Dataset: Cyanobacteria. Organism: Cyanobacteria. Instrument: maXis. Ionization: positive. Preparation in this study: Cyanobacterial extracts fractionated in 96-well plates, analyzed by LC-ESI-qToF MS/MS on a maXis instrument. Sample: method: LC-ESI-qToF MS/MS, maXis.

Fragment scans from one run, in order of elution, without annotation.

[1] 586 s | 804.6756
801.464 [21.9];
739.482 [12.6];
730.526 [13.9];
719.490 [16.7];
718.491 [52.8];
717.489 [100.0];
639.478 [12.6];
595.472 [11.8];
581.475 [12.8];
564.476 [14.9];
563.469 [14.7];
468.378 [12.9];
461.242 [13.7];
460.396 [30.7];
459.249 [12.4];
325.236 [14.5];
262.212 [11.8];
184.074 [17.9]

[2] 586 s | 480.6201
478.444 [100.0];
478.346 [48.8];
436.345 [50.0];
425.420 [65.5];
384.331 [52.4];
374.379 [52.4];
372.207 [51.2];
243.292 [52.4];
243.100 [51.2];
229.269 [58.3];
215.086 [48.8];
195.138 [53.6];
195.063 [47.6];
186.133 [52.4];
179.102 [53.6];
177.113 [47.6];
153.059 [65.5];
133.081 [53.6]

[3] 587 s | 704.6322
701.500 [10.6];
686.508 [31.5];
670.521 [12.9];
530.500 [15.2];
529.502 [32.6];
528.497 [100.0];
511.493 [27.9];
510.488 [89.0];
466.535 [26.1];
430.915 [12.0];
270.277 [32.9];
258.242 [16.2];
253.274 [12.0];
252.269 [28.6];
240.263 [13.9];
236.148 [14.5];
226.949 [19.2];
158.967 [11.3]

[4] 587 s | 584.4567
584.463 [12.8];
582.401 [20.0];
581.470 [10.6];
575.389 [8.6];
568.385 [9.2];
566.552 [9.2];
555.370 [15.1];
554.879 [13.7];
554.369 [100.0];
545.387 [10.3];
510.198 [8.6];
461.285 [9.0];
459.304 [9.4];
401.380 [10.8];
359.801 [9.0];
308.282 [9.2];
298.674 [9.6];
279.222 [8.8]

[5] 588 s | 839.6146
837.566 [29.1];
837.501 [38.8];
824.576 [25.1];
763.594 [21.7];
711.395 [17.4];
621.447 [18.7];
584.254 [41.8];
583.248 [100.0];
467.368 [24.7];
455.160 [18.7];
430.915 [21.7];
313.274 [26.1];
260.055 [18.1];
226.951 [20.1];
218.794 [19.7];
184.103 [20.4];
184.072 [31.8];
176.991 [19.1]

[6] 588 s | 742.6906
740.564 [29.5];
740.489 [19.9];
739.498 [47.9];
723.576 [20.8];
641.483 [28.9];
640.480 [68.9];
613.452 [38.7];
612.445 [100.0];
556.413 [21.0];
528.383 [34.1];
514.375 [19.7];
500.353 [24.9];
474.379 [21.2];
428.342 [34.3];
402.250 [20.1];
332.172 [21.5];
236.151 [23.4];
160.098 [19.9]

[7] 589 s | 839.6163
837.598 [32.4];
837.529 [24.0];
836.604 [57.2];
836.564 [24.4];
835.600 [24.4];
584.261 [50.9];
583.252 [100.0];
481.394 [22.3];
474.371 [35.3];
467.377 [35.3];
329.027 [31.5];
313.275 [43.3];
270.990 [24.8];
226.951 [25.6];
202.163 [25.6];
184.073 [84.5];
137.021 [21.9];
127.039 [21.9]

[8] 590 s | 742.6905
740.562 [37.6];
740.497 [14.4];
724.568 [15.6];
657.464 [16.1];
641.476 [23.7];
640.477 [27.5];
613.445 [19.4];
612.448 [100.0];
542.409 [21.7];
529.402 [16.6];
528.387 [39.9];
500.352 [24.2];
456.358 [15.3];
446.362 [15.3];
344.241 [17.8];
311.260 [30.3];
260.148 [32.3];
236.152 [15.0]

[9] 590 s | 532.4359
530.379 [72.8];
529.880 [38.1];
529.506 [30.1];
529.405 [35.2];
521.372 [56.5];
406.256 [23.4];
395.723 [23.8];
395.231 [41.8];
369.662 [23.4];
314.245 [21.7];
299.169 [22.6];
243.153 [23.0];
226.947 [38.1];
199.170 [23.4];
177.111 [100.0];
168.108 [23.4];
133.089 [24.7];
100.857 [23.8]

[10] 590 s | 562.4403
560.382 [38.9];
558.904 [27.2];
556.719 [25.7];
545.450 [49.0];
544.532 [28.6];
532.861 [60.7];
532.490 [25.7];
532.357 [100.0];
468.277 [27.2];
430.908 [26.7];
420.302 [25.7];
367.149 [26.2];
362.929 [25.7];
243.193 [24.8];
188.112 [29.6];
174.151 [48.1];
139.034 [25.7];
133.090 [25.2]

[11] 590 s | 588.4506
585.475 [4.9];
563.356 [5.6];
556.373 [4.3];
555.875 [10.7];
555.382 [10.4];
554.873 [63.0];
554.371 [100.0]

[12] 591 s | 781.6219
763.497 [8.9];
639.371 [4.8];
610.365 [5.7];
609.360 [5.5];
581.330 [6.0];
569.320 [7.5];
568.316 [36.0];
567.314 [100.0];
525.266 [4.6];
512.253 [7.1];
511.253 [10.4];
496.297 [9.5];
495.293 [37.9];
429.170 [8.5];
357.152 [21.9];
315.104 [13.1];
311.255 [5.7];
185.041 [4.8]

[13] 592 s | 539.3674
537.617 [49.4];
537.482 [36.3];
536.609 [100.0];
536.391 [19.3];
504.818 [22.8];
344.737 [22.0];
309.244 [20.1];
293.896 [21.2];
284.290 [18.2];
283.152 [20.1];
263.128 [19.7];
233.079 [18.5];
232.132 [34.4];
187.101 [19.3];
185.136 [21.2];
183.030 [20.8];
162.047 [23.9];
151.003 [19.7]

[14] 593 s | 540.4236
538.600 [38.6];
538.586 [48.3];
538.481 [36.5];
538.336 [36.5];
537.861 [64.1];
537.606 [57.9];
537.578 [42.1];
537.475 [44.1];
530.344 [37.9];
510.346 [100.0];
404.900 [33.8];
328.673 [39.3];
284.299 [33.8];
268.970 [39.3];
205.068 [37.2];
185.133 [33.1];
139.029 [34.5];
111.045 [36.5]

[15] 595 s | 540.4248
538.478 [7.1];
538.350 [7.7];
537.601 [18.8];
537.481 [8.8];
518.327 [10.3];
511.346 [10.3];
510.845 [42.5];
510.344 [100.0];
473.770 [6.7];
400.726 [8.3];
390.235 [7.3];
363.710 [6.8];
336.262 [7.2];
254.149 [6.5];
214.112 [6.5];
195.027 [6.7];
191.000 [7.1];
166.099 [8.3]

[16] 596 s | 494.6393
492.552 [100.0];
492.496 [29.2];
492.451 [30.4];
491.375 [42.2];
487.286 [26.1];
475.282 [29.2];
465.494 [25.5];
375.218 [32.9];
268.298 [25.5];
244.292 [26.1];
232.132 [25.5];
210.119 [34.2];
188.101 [38.5];
186.119 [31.0];
177.121 [32.3];
170.092 [30.4];
166.091 [30.4];
97.101 [26.7]

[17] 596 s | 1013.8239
1011.675 [100.0];
924.633 [82.8];
922.607 [68.7];
738.176 [65.6];
693.369 [75.0];
637.425 [96.8];
595.453 [67.2];
532.356 [76.5];
523.591 [65.6];
481.575 [76.5];
361.002 [65.6];
315.112 [76.5];
315.036 [67.2];
299.062 [75.0];
287.318 [64.1];
274.147 [79.7];
263.195 [87.5];
240.127 [65.6]

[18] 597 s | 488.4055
486.352 [38.8];
485.857 [33.1];
477.843 [25.9];
477.339 [100.0];
351.700 [40.7];
351.200 [62.7];
177.113 [24.5]

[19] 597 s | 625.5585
623.414 [73.4];
622.983 [69.6];
622.612 [100.0];
622.429 [82.3];
613.326 [68.3];
606.450 [83.5];
591.898 [65.8];
576.394 [67.1];
515.029 [62.0];
502.298 [70.9];
424.893 [58.2];
388.260 [64.6];
385.348 [77.2];
352.817 [58.2];
309.277 [69.6];
209.081 [67.1];
168.068 [64.6];
117.090 [65.8]

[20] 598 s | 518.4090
516.513 [15.5];
516.437 [28.0];
516.276 [13.3];
515.025 [11.7];
507.327 [16.9];
488.839 [13.0];
488.516 [16.9];
488.335 [100.0];
469.753 [11.4];
460.062 [14.7];
459.106 [16.6];
387.664 [13.0];
341.341 [12.5];
320.847 [11.4];
228.965 [12.8];
223.096 [13.9];
202.029 [14.7];
177.112 [13.3]

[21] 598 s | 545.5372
543.378 [9.3];
542.350 [7.1];
531.450 [7.0];
511.854 [8.0];
511.396 [11.3];
511.344 [23.2];
510.848 [54.0];
510.712 [7.4];
510.344 [100.0];
509.800 [8.0];
483.366 [8.3];
479.028 [7.1];
373.208 [7.3];
303.236 [7.4];
289.145 [6.6];
261.184 [7.1];
243.173 [7.3];
226.946 [7.0]

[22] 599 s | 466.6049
459.276 [31.4];
299.229 [32.1];
292.249 [29.5];
276.755 [30.1];
243.281 [34.6];
243.160 [41.0];
242.284 [68.6];
221.144 [34.0];
219.122 [30.1];
210.046 [39.8];
209.184 [28.9];
155.185 [29.5];
155.098 [100.0];
133.084 [64.7];
132.127 [32.1];
129.057 [28.9];
117.075 [28.9];
50.078 [37.2]

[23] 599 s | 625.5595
623.433 [73.4];
623.364 [95.0];
623.333 [83.4];
622.281 [71.7];
621.909 [73.4];
621.407 [75.0];
617.021 [78.3];
482.530 [75.0];
444.057 [100.0];
348.888 [73.4];
325.242 [83.4];
294.287 [71.7];
235.166 [70.0];
193.166 [71.7];
187.149 [88.3];
146.120 [73.4];
144.104 [78.3];
97.099 [85.0]

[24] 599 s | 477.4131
475.484 [31.6];
475.324 [55.1];
437.228 [39.9];
351.693 [44.9];
351.200 [60.1];
347.303 [32.3];
329.188 [32.3];
276.149 [33.5];
257.304 [44.9];
256.304 [31.0];
243.157 [31.0];
232.132 [81.6];
210.113 [63.3];
199.127 [32.9];
188.100 [44.3];
177.109 [56.9];
144.070 [39.9];
133.087 [100.0]

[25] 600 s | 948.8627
946.584 [92.1];
927.003 [73.0];
860.561 [76.2];
735.538 [87.3];
722.290 [87.3];
714.387 [73.0];
571.825 [80.9];
536.268 [77.8];
498.896 [74.6];
492.552 [74.6];
486.231 [74.6];
456.359 [74.6];
344.192 [100.0];
264.118 [76.2];
213.195 [73.0];
155.184 [80.9];
151.104 [76.2];
126.093 [73.0]

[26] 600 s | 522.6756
520.582 [12.9];
520.463 [5.7];
520.356 [4.4];
519.333 [8.2];
489.828 [6.8];
489.381 [5.9];
489.334 [22.4];
488.833 [53.2];
488.331 [100.0];
320.865 [7.2];
271.315 [4.9];
270.315 [15.3]

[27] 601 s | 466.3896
464.343 [48.6];
455.820 [49.5];
455.326 [100.0];
451.327 [49.5];
417.891 [63.5];
407.985 [51.4];
330.187 [64.5];
329.185 [47.7];
254.144 [56.1];
243.148 [48.6];
242.280 [68.2];
233.135 [57.0];
210.115 [50.5];
199.115 [53.3];
177.110 [86.9];
175.094 [56.1];
166.090 [56.1];
155.095 [49.5]

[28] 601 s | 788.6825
786.600 [61.4];
786.531 [100.0];
785.518 [65.7];
753.576 [48.8];
701.490 [48.2];
654.374 [53.6];
653.446 [44.0];
550.368 [74.1];
544.380 [69.9];
539.295 [64.4];
473.308 [44.6];
463.300 [60.2];
460.405 [50.6];
314.275 [45.8];
313.269 [77.7];
235.135 [51.8];
226.946 [52.4];
184.072 [94.6]

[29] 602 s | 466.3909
455.326 [100.0];
329.185 [65.2]

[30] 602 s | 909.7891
905.687 [100.0]
